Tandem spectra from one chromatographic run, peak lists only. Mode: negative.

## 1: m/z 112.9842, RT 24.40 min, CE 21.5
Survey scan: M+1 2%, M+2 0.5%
68.9942, 100 | 112.9842, 9

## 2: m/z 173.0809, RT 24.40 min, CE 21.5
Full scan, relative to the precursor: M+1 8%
59.0124, 7 | 87.0433, 5 | 98.0233, 5 | 111.0802, 52 | 173.0811, 100

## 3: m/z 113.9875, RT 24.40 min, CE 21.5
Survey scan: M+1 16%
59.0486, 7 | 68.9942, 100 | 69.9976, 84 | 70.9054, 18 | 97.9294, 4 | 113.9874, 21

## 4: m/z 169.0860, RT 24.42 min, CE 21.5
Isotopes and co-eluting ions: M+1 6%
70.9756, 5 | 71.0488, 9 | 108.0031, 5 | 125.0592, 8 | 125.0958, 100 | 140.0892, 5 | 169.0856, 34

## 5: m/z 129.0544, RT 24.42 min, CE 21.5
69.0733, 62 | 73.0536, 55 | 85.0281, 100 | 123.9599, 51

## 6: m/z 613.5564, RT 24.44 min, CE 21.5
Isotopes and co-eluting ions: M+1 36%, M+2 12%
250.1075, 3 | 296.9537, 3 | 313.2386, 3 | 360.2988, 3 | 569.5690, 7 | 613.5562, 100

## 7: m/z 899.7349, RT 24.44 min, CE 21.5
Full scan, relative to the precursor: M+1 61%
99.9679, 2 | 99.9736, 6 | 151.1649, 3 | 238.7631, 2 | 272.9017, 2 | 379.9320, 2 | 437.9078, 2 | 721.3162, 2 | 816.0717, 2 | 899.7359, 100

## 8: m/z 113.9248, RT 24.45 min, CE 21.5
59.0486, 4 | 68.9942, 100 | 69.9976, 95 | 113.9249, 37

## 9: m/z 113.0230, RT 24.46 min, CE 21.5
68.9942, 100

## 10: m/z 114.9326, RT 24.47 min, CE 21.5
68.9941, 66 | 97.9298, 7 | 99.9242, 40 | 114.9326, 100

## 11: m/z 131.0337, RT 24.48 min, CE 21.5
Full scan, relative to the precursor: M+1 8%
85.0220, 22 | 85.0644, 54 | 87.0437, 100 | 99.9243, 64 | 113.9250, 97 | 118.9090, 23 | 131.0340, 32

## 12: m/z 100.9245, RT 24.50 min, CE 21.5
99.9243, 32 | 100.9245, 43 | 100.9321, 100 | 100.9443, 17

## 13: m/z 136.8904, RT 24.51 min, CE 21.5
79.9493, 2 | 93.0330, 9 | 93.0444, 4 | 136.8904, 100

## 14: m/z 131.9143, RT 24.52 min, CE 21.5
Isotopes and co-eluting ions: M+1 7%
78.9894, 2 | 99.9244, 12 | 100.9322, 5 | 115.9193, 100

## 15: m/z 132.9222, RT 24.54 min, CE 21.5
100.9321, 7 | 115.9193, 100 | 116.9196, 4 | 132.9221, 21

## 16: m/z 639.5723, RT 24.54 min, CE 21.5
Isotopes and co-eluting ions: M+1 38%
71.0520, 13 | 71.0619, 2 | 71.0651, 5 | 176.9344, 3 | 392.9062, 2 | 595.5779, 6 | 635.5251, 3 | 639.5724, 100

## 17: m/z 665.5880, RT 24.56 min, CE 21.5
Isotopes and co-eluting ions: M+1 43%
73.9516, 1 | 73.9561, 6 | 621.5979, 6 | 665.5876, 100

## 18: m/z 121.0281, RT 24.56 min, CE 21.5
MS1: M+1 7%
88.0313, 2 | 94.0280, 3 | 117.1445, 2 | 121.0281, 100

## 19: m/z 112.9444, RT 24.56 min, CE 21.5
68.9942, 100

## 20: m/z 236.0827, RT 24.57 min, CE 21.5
91.9301, 15 | 107.9250, 14 | 131.0372, 9 | 134.9909, 10 | 135.9929, 11 | 174.0090, 21 | 176.0247, 66 | 178.0399, 100 | 203.9405, 24 | 204.9399, 34 | 236.0825, 21

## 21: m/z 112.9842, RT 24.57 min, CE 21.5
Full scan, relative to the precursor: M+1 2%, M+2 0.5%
68.9942, 100 | 112.9842, 11

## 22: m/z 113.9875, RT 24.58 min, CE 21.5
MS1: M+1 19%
57.0330, 2 | 59.0487, 3 | 68.9942, 100 | 69.9976, 85 | 71.0851, 8 | 97.9298, 6 | 113.9875, 17

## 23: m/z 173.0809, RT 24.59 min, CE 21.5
59.0122, 9 | 111.0801, 71 | 116.9269, 6 | 129.8788, 9 | 145.0346, 6 | 156.8945, 8 | 160.1611, 6 | 162.9264, 7 | 164.9923, 7 | 173.0807, 100

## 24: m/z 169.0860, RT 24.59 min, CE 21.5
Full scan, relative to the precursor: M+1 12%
71.0485, 8 | 125.0957, 100 | 169.0856, 49

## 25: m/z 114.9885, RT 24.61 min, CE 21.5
68.9942, 76 | 70.8900, 26 | 84.0450, 5 | 96.8807, 5 | 97.9297, 19 | 99.9243, 100 | 114.9886, 8

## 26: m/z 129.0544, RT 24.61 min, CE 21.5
64.0905, 34 | 85.0281, 100 | 101.0233, 50 | 123.9766, 39 | 129.0544, 44

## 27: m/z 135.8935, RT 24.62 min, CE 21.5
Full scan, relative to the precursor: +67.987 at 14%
70.0964, 5 | 73.9805, 6 | 101.9719, 5 | 135.8935, 100

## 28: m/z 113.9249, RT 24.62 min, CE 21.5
57.0331, 4 | 59.0486, 3 | 68.9942, 100 | 69.9975, 86 | 97.9297, 7 | 113.9249, 49

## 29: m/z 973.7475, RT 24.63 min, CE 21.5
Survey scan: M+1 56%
186.8173, 2 | 233.1533, 2 | 255.2327, 39 | 255.2575, 3 | 258.9846, 2 | 269.2483, 18 | 316.9177, 2 | 391.2253, 4 | 405.2426, 3 | 629.9359, 2 | 973.7481, 100

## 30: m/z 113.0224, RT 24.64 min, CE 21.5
68.9942, 100

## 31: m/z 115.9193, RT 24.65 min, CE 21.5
99.9243, 11 | 115.9193, 100

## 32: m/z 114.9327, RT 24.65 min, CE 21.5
51.9674, 4 | 52.0719, 3 | 68.9942, 55 | 69.9980, 3 | 97.9297, 6 | 99.9243, 50 | 114.9326, 100

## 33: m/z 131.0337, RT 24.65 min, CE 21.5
85.0642, 25 | 87.0436, 78 | 99.9244, 56 | 113.9248, 100 | 131.0334, 31

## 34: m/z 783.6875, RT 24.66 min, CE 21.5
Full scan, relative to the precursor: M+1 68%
64.9874, 3 | 66.9360, 4 | 87.0784, 7 | 503.3538, 4 | 783.6877, 100

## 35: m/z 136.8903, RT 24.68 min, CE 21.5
93.0330, 9 | 93.0444, 5 | 136.8905, 100

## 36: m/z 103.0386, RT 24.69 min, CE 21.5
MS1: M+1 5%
57.0331, 100 | 59.0487, 27 | 90.8614, 8 | 103.0384, 20

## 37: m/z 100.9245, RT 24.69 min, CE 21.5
99.9243, 34 | 100.9245, 36 | 100.9321, 100 | 100.9442, 19 | 101.0237, 1

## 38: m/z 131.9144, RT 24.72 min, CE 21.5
55.0061, 2 | 99.9243, 9 | 100.9323, 4 | 115.9193, 100

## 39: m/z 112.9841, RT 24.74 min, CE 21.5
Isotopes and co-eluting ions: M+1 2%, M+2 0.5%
68.9942, 100 | 112.9842, 10

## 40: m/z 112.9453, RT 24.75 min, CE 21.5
68.9942, 100

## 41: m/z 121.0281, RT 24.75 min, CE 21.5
51.3523, 2 | 51.3699, 3 | 61.4436, 2 | 69.6129, 23 | 69.6172, 11 | 71.8174, 3 | 88.9418, 2 | 96.8345, 2 | 97.2668, 3 | 121.0281, 100

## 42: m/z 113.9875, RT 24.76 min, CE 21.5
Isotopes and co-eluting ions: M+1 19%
59.0487, 5 | 68.9942, 100 | 69.9976, 85 | 71.0834, 4 | 71.0876, 8 | 97.9300, 5 | 105.8550, 2 | 113.9876, 22

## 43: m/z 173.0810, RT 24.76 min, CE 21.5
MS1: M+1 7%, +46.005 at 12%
51.0185, 6 | 59.0123, 9 | 104.0815, 6 | 111.0802, 55 | 129.8781, 13 | 156.8939, 6 | 173.0811, 100

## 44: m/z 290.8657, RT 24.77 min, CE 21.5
70.0685, 39 | 70.0727, 20 | 164.8877, 9 | 258.8755, 100

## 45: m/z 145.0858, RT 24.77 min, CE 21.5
83.0486, 4 | 99.9242, 3 | 100.9321, 41 | 101.0593, 4 | 101.9322, 4 | 115.9193, 100 | 116.9194, 10 | 116.9272, 3 | 145.0856, 2

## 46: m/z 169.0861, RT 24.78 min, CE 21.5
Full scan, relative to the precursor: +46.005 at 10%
69.0331, 4 | 71.0483, 12 | 71.0522, 21 | 125.0957, 100 | 169.0859, 35

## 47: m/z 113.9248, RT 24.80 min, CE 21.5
59.0486, 6 | 68.9942, 100 | 69.9976, 91 | 97.9297, 7 | 113.9249, 69

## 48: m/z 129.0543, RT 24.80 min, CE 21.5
85.0280, 100 | 103.8525, 53 | 109.9032, 42 | 123.8546, 51

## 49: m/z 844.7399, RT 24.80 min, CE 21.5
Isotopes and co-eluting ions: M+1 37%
71.9506, 5 | 77.0722, 5 | 89.9204, 5 | 179.9572, 5 | 241.7976, 5 | 277.2170, 100 | 293.1565, 5 | 294.3216, 5 | 792.9189, 7

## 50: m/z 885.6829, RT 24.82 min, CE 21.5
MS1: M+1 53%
65.9135, 16 | 69.0085, 16 | 70.9292, 100 | 70.9323, 25 | 72.0376, 15 | 79.9779, 17 | 111.8584, 21 | 159.0746, 15 | 310.8328, 18 | 386.3199, 20 | 549.3632, 17 | 700.8907, 20

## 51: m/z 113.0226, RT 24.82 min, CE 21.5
68.9942, 100

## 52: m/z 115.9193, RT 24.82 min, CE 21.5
99.9243, 12 | 115.9193, 100

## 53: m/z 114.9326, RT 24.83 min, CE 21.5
55.0341, 3 | 68.9942, 51 | 85.0878, 3 | 97.9299, 10 | 99.9244, 43 | 114.9326, 100

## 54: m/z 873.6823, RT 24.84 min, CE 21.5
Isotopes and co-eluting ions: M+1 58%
81.9629, 87 | 117.0881, 88 | 226.8265, 85 | 242.2186, 94 | 297.8768, 100 | 315.9979, 93 | 788.6531, 96 | 852.4752, 97

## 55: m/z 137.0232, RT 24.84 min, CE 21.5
54.0026, 17 | 71.0012, 82 | 93.0330, 90 | 93.0441, 43 | 105.9444, 17 | 137.0231, 100

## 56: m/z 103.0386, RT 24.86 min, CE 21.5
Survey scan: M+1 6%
57.0330, 100 | 59.0486, 19 | 100.9242, 12 | 103.0386, 36

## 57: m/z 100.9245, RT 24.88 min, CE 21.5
99.9243, 34 | 100.9245, 39 | 100.9321, 100 | 100.9443, 22

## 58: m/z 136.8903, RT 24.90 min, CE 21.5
93.0331, 18 | 93.0444, 11 | 107.9290, 4 | 136.8904, 100

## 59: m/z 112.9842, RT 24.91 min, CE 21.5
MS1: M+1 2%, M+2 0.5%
68.9942, 100 | 112.9842, 11

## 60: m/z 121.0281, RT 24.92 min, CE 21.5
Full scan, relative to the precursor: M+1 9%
58.0744, 2 | 94.0283, 3 | 105.1266, 2 | 121.0281, 100

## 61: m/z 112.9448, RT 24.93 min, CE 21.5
68.9942, 100

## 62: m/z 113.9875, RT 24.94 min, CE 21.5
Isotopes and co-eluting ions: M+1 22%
59.0485, 3 | 68.9942, 100 | 69.9976, 90 | 71.0842, 5 | 71.0883, 6 | 97.9298, 7 | 113.9875, 19

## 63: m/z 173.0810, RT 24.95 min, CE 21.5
111.0802, 47 | 127.1111, 6 | 129.8774, 10 | 129.9216, 5 | 148.0782, 5 | 173.0809, 100

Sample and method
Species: Solanum lycopersicum
Acquired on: Thermo Q Exactive Plus Orbitrap
Sample: material: roots; method: C30 reversed phase, negative mode; treatment: hypoxia (48 h waterlogging); strain: Moneymaker; extract: isopropanol/chloroform/methanol lipid extraction
Study: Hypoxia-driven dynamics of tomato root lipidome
